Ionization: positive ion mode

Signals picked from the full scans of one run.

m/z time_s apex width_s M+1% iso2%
586.522 1041 4.0e1 4 - -
558.497 1041 3.9e1 22 - -
551.540 1042 4.8e1 4 - -
671.631 1042 3.1e1 9 - -
393.301 1042 2.8e1 4 - -
102.129 1042 1.6e1 5 - -
111.018 1042 1.5e1 5 - -
124.089 1042 1.0e1 4 - -
600.547 1042 5.3e1 14 - -
633.619 1042 5.1e1 9 - -
666.668 1042 4.0e1 5 - -
509.493 1042 2.9e1 8 - -
771.824 1042 1.7e1 4 - -
508.488 1043 5.3e1 3 - -
537.511 1043 4.9e1 3 - -
589.541 1043 3.6e1 4 - -
504.449 1043 3.0e1 5 - -
507.464 1043 2.6e1 6 - -
707.702 1043 2.2e1 5 - -
865.627 1043 1.4e1 4 - -
826.823 1043 1.3e1 4 - -
512.518 1043 5.9e1 11 - -
544.481 1043 3.4e1 3 - -
706.710 1043 3.3e1 5 - -
440.426 1043 1.7e1 5 - -
672.634 1044 5.5e1 7 57 -
532.475 1044 4.9e1 2 - -
722.764 1044 1.1e1 6 - -
480.450 1044 3.5e1 10 - -
802.781 1044 3.0e1 7 - -
575.404 1044 2.9e1 7 - -
500.513 1044 2.6e1 9 - -
691.691 1044 2.5e1 6 - -
479.428 1044 2.0e1 7 - -
678.685 1045 6.0e1 6 - -
649.641 1045 5.1e1 14 - -
906.829 1045 3.9e1 4 - -
549.515 1045 3.9e1 8 - -
677.673 1045 3.5e1 9 - -
726.676 1045 2.6e1 7 - -
456.465 1045 2.1e1 4 - -
442.438 1045 1.6e1 8 - -
586.527 1045 4.9e1 12 - -
704.704 1045 4.4e1 20 - -
513.519 1045 2.8e1 11 - -
773.820 1045 1.8e1 3 - -
481.440 1045 1.8e1 7 - -
485.376 1045 1.6e1 5 - -
605.883 1046 4.0e1 6 - -
518.478 1046 3.6e1 4 - -
511.499 1046 3.3e1 5 - -
703.675 1046 2.5e1 4 - -
839.825 1046 1.3e1 5 - -
675.666 1046 4.5e1 6 - -
556.577 1046 3.3e1 6 - -
728.696 1046 3.0e1 7 - -
505.442 1046 1.9e1 8 - -
462.409 1046 1.5e1 5 - -
528.539 1047 3.1e1 8 56 -
730.705 1047 3.0e1 6 - -
483.478 1047 1.9e1 5 - -
499.507 1047 1.8e1 10 - -
502.419 1047 1.7e1 4 - -
555.448 1047 1.4e1 5 - -
633.610 1047 5.7e1 13 - -
413.269 1047 4.7e1 6 - -
666.676 1047 4.7e1 7 - -
521.488 1047 3.2e1 6 - -
656.608 1048 4.9e1 9 - -
692.698 1048 4.3e1 5 - -
518.466 1048 3.8e1 20 - -
492.455 1048 3.6e1 7 - -
537.898 1048 3.4e1 6 - -
716.702 1048 3.0e1 4 - -
547.489 1048 2.8e1 7 - -
393.303 1048 2.1e1 5 - -
124.086 1048 1.6e1 4 - -
408.351 1048 1.6e1 7 - -
530.824 1048 1.5e1 4 - -
591.566 1048 6.1e1 22 - -
619.587 1048 6.1e1 6 - -
532.487 1048 5.8e1 6 - -
565.558 1048 5.2e1 4 - -
575.524 1048 4.4e1 4 - -
406.329 1048 4.4e1 15 - -
629.580 1048 3.5e1 8 - -
714.679 1048 3.3e1 13 52 -
495.457 1048 2.9e1 4 - -
478.443 1048 2.7e1 12 - -
877.856 1048 1.8e1 4 - -
603.566 1049 4.9e1 5 - -
612.534 1049 3.4e1 6 - -
464.422 1049 2.6e1 12 - -
407.343 1049 2.5e1 5 - -
517.449 1049 2.4e1 5 - -
304.970 1049 2.0e1 4 - -
694.486 1049 1.8e1 5 - -
448.402 1049 9.1e0 3 - -
688.667 1049 6.0e1 16 - -
553.546 1049 5.8e1 7 - -
